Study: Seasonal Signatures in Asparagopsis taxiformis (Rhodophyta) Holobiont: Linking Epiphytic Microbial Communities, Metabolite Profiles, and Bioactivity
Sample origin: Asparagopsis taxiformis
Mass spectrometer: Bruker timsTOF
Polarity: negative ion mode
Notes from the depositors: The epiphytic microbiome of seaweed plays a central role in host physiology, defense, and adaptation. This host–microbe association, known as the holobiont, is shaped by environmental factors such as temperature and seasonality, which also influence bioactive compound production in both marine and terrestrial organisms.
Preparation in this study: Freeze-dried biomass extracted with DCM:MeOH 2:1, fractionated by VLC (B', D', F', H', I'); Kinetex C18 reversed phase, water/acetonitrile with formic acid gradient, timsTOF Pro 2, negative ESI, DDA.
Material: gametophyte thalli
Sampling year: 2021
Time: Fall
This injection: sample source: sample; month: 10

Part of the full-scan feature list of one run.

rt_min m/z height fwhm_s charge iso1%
0.21 400.868 1.3e3 11 - -
0.22 362.841 1.2e3 6 - -
0.26 158.944 1.6e3 8 - -
0.26 442.807 1.3e3 9 - -
0.33 300.885 1.3e3 12 - -
0.41 145.050 5.9e3 12 - -
0.45 134.993 5.4e3 9 - -
0.45 133.014 5.4e3 12 - -
0.45 182.994 4.5e3 9 - -
0.45 358.823 4.4e3 26 - -
0.45 240.999 4.3e3 9 - -
0.45 258.910 2.4e3 11 - -
0.48 348.821 4.3e3 9 - -
0.48 318.830 3.8e3 11 - -
0.48 166.998 3.7e3 9 - -
0.48 304.849 3.0e3 55 - -
0.51 124.989 6.2e3 9 - -
0.51 185.009 6.1e3 9 - -
0.51 298.820 6.0e3 5 - -
0.51 181.014 5.9e3 9 - -
0.51 402.768 5.8e3 7 - -
0.51 300.854 5.8e3 5 - -
0.51 286.857 5.8e3 7 - -
0.51 224.905 5.8e3 7 - -
0.51 388.854 5.7e3 7 - -
0.51 227.020 5.7e3 7 - -
0.51 314.833 5.6e3 9 - -
0.51 218.930 5.6e3 7 - -
0.51 312.836 5.5e3 9 - -
0.51 370.842 5.4e3 7 - -
0.51 404.762 5.3e3 7 - -
0.51 348.776 5.3e3 7 - -
0.51 236.905 5.2e3 9 - -
0.51 199.025 5.2e3 7 - -
0.51 232.910 5.2e3 7 - -
0.51 316.832 5.1e3 7 - -
0.51 225.004 5.0e3 9 - -
0.51 270.826 4.9e3 11 - -
0.51 123.009 4.8e3 9 - -
0.51 213.004 4.7e3 9 - -
0.51 302.851 4.6e3 7 - -
0.51 386.839 4.2e3 9 - -
0.51 230.931 4.1e3 9 - -
0.51 300.938 4.0e3 7 - -
0.51 140.983 3.9e3 11 - -
0.51 138.922 3.9e3 35 - -
0.51 398.837 3.8e3 7 - -
0.51 396.838 3.8e3 9 - -
0.51 260.923 3.5e3 11 - -
0.51 352.833 3.5e3 9 - -
0.54 304.832 6.2e3 7 - -
0.54 398.772 6.1e3 7 - -
0.54 116.929 6.0e3 5 - -
0.54 518.677 6.0e3 7 - -
0.54 414.750 5.6e3 5 - -
0.54 354.829 5.5e3 7 - -
0.54 382.841 5.4e3 5 - -
0.54 338.854 5.3e3 7 - -
0.54 246.844 4.9e3 7 - -
0.54 310.839 4.7e3 23 - -
0.54 316.849 4.3e3 9 - -
0.54 120.970 3.5e3 10 - -
0.54 401.784 3.4e3 13 - -
0.57 440.664 5.7e3 5 - -
0.57 300.792 5.4e3 13 - -
0.57 524.584 4.7e3 5 - -
0.57 312.824 3.6e3 16 - -
0.60 304.786 6.2e3 10 - -
0.60 269.818 2.4e3 9 - -
0.63 267.820 4.5e3 13 - -
0.65 136.924 4.2e3 40 - -
0.65 494.694 2.6e3 11 - -
0.65 296.687 1.9e3 16 - -
0.65 492.695 1.8e3 6 - -
0.65 196.910 1.5e3 8 - -
0.68 496.692 1.8e3 9 - -
0.68 323.811 1.3e3 13 - -
0.70 217.846 3.8e3 13 - -
0.72 446.673 3.6e3 20 - -
0.72 448.671 2.3e3 14 - -
0.72 362.817 2.1e3 19 - -
0.72 198.879 2.0e3 14 - -
0.72 229.836 2.0e3 16 - -
0.72 367.768 1.1e3 5 - -
0.74 186.880 1.6e3 29 - -
0.74 230.872 1.6e3 17 - -
0.77 274.857 2.1e3 46 - -
0.77 294.744 2.1e3 16 - -
0.77 148.964 1.5e3 18 - -
0.79 228.851 5.3e3 28 - -
0.79 276.855 3.7e3 47 - -
0.79 213.851 3.6e3 16 - -
0.79 314.816 3.1e3 27 - -
0.79 418.729 1.6e3 10 - -
0.81 263.836 5.8e3 17 - -
0.81 278.852 2.1e3 46 - -
0.81 172.911 1.5e3 7 - -
0.83 296.742 5.8e3 17 - -
0.83 316.814 2.8e3 18 - -
0.83 342.732 1.2e3 6 - -
